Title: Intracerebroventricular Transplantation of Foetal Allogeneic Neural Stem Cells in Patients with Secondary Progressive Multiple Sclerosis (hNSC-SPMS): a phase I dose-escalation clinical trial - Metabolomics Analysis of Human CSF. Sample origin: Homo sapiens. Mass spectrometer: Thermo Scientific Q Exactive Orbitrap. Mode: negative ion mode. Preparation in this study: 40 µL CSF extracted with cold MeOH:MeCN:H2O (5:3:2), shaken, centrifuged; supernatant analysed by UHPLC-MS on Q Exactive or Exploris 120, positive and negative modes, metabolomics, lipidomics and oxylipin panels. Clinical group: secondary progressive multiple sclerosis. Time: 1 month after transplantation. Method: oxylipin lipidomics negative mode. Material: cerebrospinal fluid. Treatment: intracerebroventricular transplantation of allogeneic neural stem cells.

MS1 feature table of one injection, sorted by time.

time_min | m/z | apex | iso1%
3.74 | 220.1465 | 3.6e4 | -
3.74 | 317.0544 | 2.9e4 | -
3.75 | 236.1052 | 2.5e5 | 16
3.75 | 411.1582 | 7.0e4 | 28
3.75 | 351.1345 | 2.3e4 | -
3.75 | 431.2649 | 3.7e4 | -
3.75 | 431.2287 | 3.5e4 | -
3.75 | 551.1478 | 3.2e4 | -
3.76 | 204.9400 | 3.3e4 | -
3.77 | 705.3288 | 3.1e5 | 47
3.77 | 237.0438 | 7.2e4 | -
3.77 | 695.2998 | 5.6e4 | 34
3.77 | 331.2494 | 2.6e4 | -
3.77 | 583.2566 | 1.3e5 | 36
3.77 | 467.2649 | 7.0e4 | -
3.77 | 279.1580 | 6.8e4 | -
3.77 | 253.0752 | 4.9e4 | -
3.78 | 513.2836 | 7.0e4 | -
3.78 | 315.1813 | 4.0e4 | -
3.78 | 393.2284 | 2.8e4 | -
3.78 | 438.2132 | 2.3e4 | -
3.78 | 253.1444 | 2.6e4 | -
3.79 | 187.1333 | 1.1e5 | 13
3.79 | 327.1638 | 4.2e4 | -
3.80 | 343.2127 | 1.1e5 | 19
3.80 | 431.2192 | 5.1e4 | -
3.80 | 341.2334 | 2.8e4 | -
3.80 | 281.1758 | 2.5e4 | -
3.80 | 495.2600 | 2.3e4 | -
3.80 | 365.1947 | 2.2e4 | -
3.80 | 400.1801 | 2.2e4 | -
3.82 | 285.1344 | 1.4e5 | 19
3.82 | 448.3069 | 7.7e4 | 33
3.82 | 211.0607 | 3.4e4 | -
3.82 | 372.2391 | 2.6e4 | -
3.82 | 249.1130 | 2.3e4 | -
3.83 | 375.0246 | 3.1e5 | 25
3.83 | 358.0135 | 5.7e4 | -
3.83 | 449.3275 | 4.8e4 | -
3.83 | 411.0013 | 4.2e4 | -
3.84 | 390.2401 | 4.1e4 | -
3.84 | 299.1864 | 3.3e4 | -
3.84 | 291.0161 | 2.2e4 | -
3.84 | 243.1965 | 1.3e5 | 20
3.84 | 425.0535 | 9.5e4 | 31
3.84 | 365.0345 | 5.1e4 | -
3.85 | 431.0327 | 2.4e5 | 36
3.85 | 168.0188 | 2.2e5 | -
3.85 | 389.0767 | 2.1e5 | 28
3.85 | 150.9878 | 1.6e5 | -
3.85 | 313.2387 | 9.1e4 | 23
3.85 | 449.0435 | 6.8e4 | 31
3.85 | 624.0494 | 6.7e4 | 39
3.85 | 329.0915 | 6.2e4 | -
3.85 | 283.2645 | 6.0e4 | -
3.85 | 289.0590 | 4.9e4 | -
3.85 | 387.9884 | 4.5e4 | -
3.85 | 353.0410 | 3.9e4 | -
3.85 | 495.2636 | 3.8e4 | -
3.85 | 435.0823 | 3.6e4 | -
3.85 | 285.5677 | 3.3e4 | -
3.85 | 433.0121 | 3.1e4 | 44
3.85 | 168.9985 | 3.0e4 | -
3.85 | 284.5609 | 2.4e4 | -
3.85 | 237.1496 | 2.3e4 | -
3.85 | 171.1382 | 2.3e4 | -
3.85 | 333.1381 | 3.0e5 | 17
3.85 | 195.0144 | 2.4e5 | -
3.85 | 209.0666 | 1.6e5 | -
3.85 | 275.0366 | 1.2e5 | -
3.85 | 384.9903 | 1.1e5 | 26
3.85 | 384.9500 | 7.7e4 | -
3.85 | 137.0264 | 7.2e4 | -
3.85 | 381.9504 | 6.3e4 | -
3.85 | 311.2229 | 5.9e4 | -
3.85 | 277.0334 | 5.8e4 | -
3.85 | 382.9492 | 5.3e4 | -
3.85 | 323.1843 | 4.9e4 | -
3.85 | 378.9513 | 4.7e4 | -
3.85 | 211.0459 | 4.2e4 | -
3.85 | 383.9501 | 3.7e4 | -
3.85 | 495.2998 | 3.6e4 | -
3.85 | 386.9528 | 2.9e4 | -
3.85 | 269.1761 | 2.8e4 | -
3.85 | 380.9490 | 2.5e4 | -
3.85 | 761.3552 | 2.4e4 | -
3.85 | 152.9671 | 2.4e4 | -
3.85 | 400.9445 | 2.3e4 | -
3.85 | 366.9911 | 2.2e4 | -
3.86 | 483.9983 | 1.9e5 | 31
3.86 | 351.0345 | 1.3e5 | 18
3.86 | 327.2178 | 3.5e4 | -
3.86 | 243.0179 | 3.5e4 | -
3.86 | 118.9256 | 3.4e4 | -
3.86 | 318.0537 | 2.8e4 | -
3.86 | 226.9867 | 2.5e4 | -
3.87 | 316.0570 | 3.0e5 | -
3.87 | 317.0542 | 2.0e5 | -
3.87 | 201.1491 | 6.7e4 | -
3.87 | 223.1335 | 5.8e4 | -
3.87 | 289.1059 | 4.2e4 | -
3.87 | 429.9876 | 3.2e4 | -
3.87 | 405.0894 | 2.7e4 | -
3.87 | 253.1810 | 2.3e4 | -
3.88 | 501.0517 | 5.2e4 | 33
3.88 | 273.1710 | 4.9e4 | -
3.88 | 444.0399 | 3.9e4 | -
3.89 | 387.2866 | 1.4e5 | 27
3.89 | 197.1541 | 3.8e4 | -
3.89 | 585.2862 | 2.8e4 | -
3.89 | 460.2060 | 2.3e4 | -
3.89 | 447.3117 | 2.2e4 | -
3.89 | 241.1444 | 9.0e4 | 14
3.89 | 386.2915 | 3.7e4 | -
3.90 | 431.1841 | 3.4e5 | 21
3.90 | 375.0246 | 3.1e5 | 28
3.90 | 357.0141 | 3.0e5 | 25
3.90 | 285.1343 | 8.1e4 | 15
3.90 | 211.0607 | 7.4e4 | -
3.90 | 311.0631 | 5.9e4 | -
3.90 | 421.1570 | 4.8e4 | -
3.90 | 487.2551 | 4.0e4 | -
3.90 | 393.1050 | 2.4e4 | -
3.91 | 302.0049 | 2.4e5 | -
3.91 | 427.0326 | 2.1e5 | 30
3.91 | 437.0615 | 1.2e5 | 38
3.91 | 225.1494 | 7.0e4 | -
3.91 | 181.1590 | 3.0e4 | -
3.91 | 482.0884 | 2.6e4 | -
3.91 | 347.0114 | 2.3e4 | -
3.92 | 365.0347 | 3.5e5 | 22
3.92 | 303.0026 | 1.7e5 | -
3.92 | 368.9933 | 9.1e4 | -
3.92 | 228.9659 | 7.4e4 | -
3.92 | 235.0074 | 5.7e4 | -
3.92 | 249.1493 | 5.4e4 | -
3.92 | 481.0877 | 4.9e4 | -
3.92 | 477.9646 | 4.8e4 | -
3.92 | 487.9936 | 3.7e4 | -
3.92 | 271.0133 | 2.9e4 | -
3.92 | 444.9957 | 2.8e4 | -
3.92 | 343.0528 | 2.7e4 | -
3.92 | 150.9878 | 1.8e5 | -
3.92 | 150.0081 | 1.4e5 | -
3.92 | 375.0601 | 1.3e5 | 17
3.92 | 429.0476 | 6.1e4 | -
3.92 | 291.1097 | 6.1e4 | -
3.92 | 211.0459 | 4.2e4 | -
3.92 | 213.0253 | 2.3e4 | -
3.93 | 447.0644 | 1.7e5 | 40
3.93 | 283.1553 | 1.4e5 | -
3.93 | 479.1085 | 1.2e5 | 32
3.93 | 571.1658 | 1.0e5 | 30
3.93 | 417.0720 | 2.5e4 | -
3.93 | 452.0724 | 2.4e4 | -
3.93 | 431.0329 | 3.4e5 | 35
3.93 | 435.0822 | 1.2e5 | 30
3.93 | 335.0034 | 9.8e4 | 19
3.93 | 229.1442 | 6.9e4 | -
3.93 | 371.8126 | 3.2e4 | -
3.93 | 303.0201 | 2.8e4 | -
3.93 | 485.0200 | 2.4e4 | -
3.94 | 282.9950 | 1.1e5 | -
3.94 | 302.0221 | 8.1e4 | -
3.94 | 436.9701 | 6.5e4 | 36
3.94 | 320.1902 | 5.5e4 | -
3.94 | 299.5669 | 2.6e4 | -
3.94 | 311.1865 | 2.4e4 | -
3.95 | 527.0208 | 2.4e5 | 44
3.95 | 271.1917 | 1.4e5 | -
3.95 | 266.1036 | 1.0e5 | -
3.95 | 223.3759 | 6.1e4 | -
3.95 | 562.9975 | 3.6e4 | -
3.95 | 239.4455 | 3.2e4 | -
3.95 | 507.2236 | 2.8e5 | 27
3.95 | 391.2704 | 5.4e4 | -
3.95 | 529.2058 | 4.2e4 | -
3.96 | 283.1917 | 8.2e4 | -
3.96 | 445.2966 | 3.3e4 | -
3.97 | 307.1912 | 9.7e4 | 20
3.97 | 291.0161 | 1.9e5 | -
3.97 | 233.0281 | 1.3e5 | -
3.97 | 421.0303 | 9.6e4 | 34
3.97 | 411.0012 | 3.7e4 | -
3.97 | 477.9647 | 3.6e4 | -
3.97 | 487.9938 | 3.2e4 | -
3.97 | 433.2812 | 2.2e4 | -
3.99 | 285.2073 | 2.6e5 | 17
3.99 | 249.9781 | 8.6e4 | -
3.99 | 341.1794 | 3.2e4 | -
4.00 | 115.9194 | 2.4e5 | -
4.00 | 284.9743 | 4.2e4 | -
4.00 | 116.9196 | 3.7e4 | -
4.01 | 447.3117 | 1.9e5 | 30
4.01 | 501.0517 | 6.9e4 | -
4.01 | 277.1444 | 5.7e4 | -
4.02 | 345.0684 | 1.3e5 | 28
4.02 | 226.0065 | 5.9e4 | -
4.02 | 257.2124 | 5.7e4 | -
4.02 | 367.0143 | 5.1e4 | -
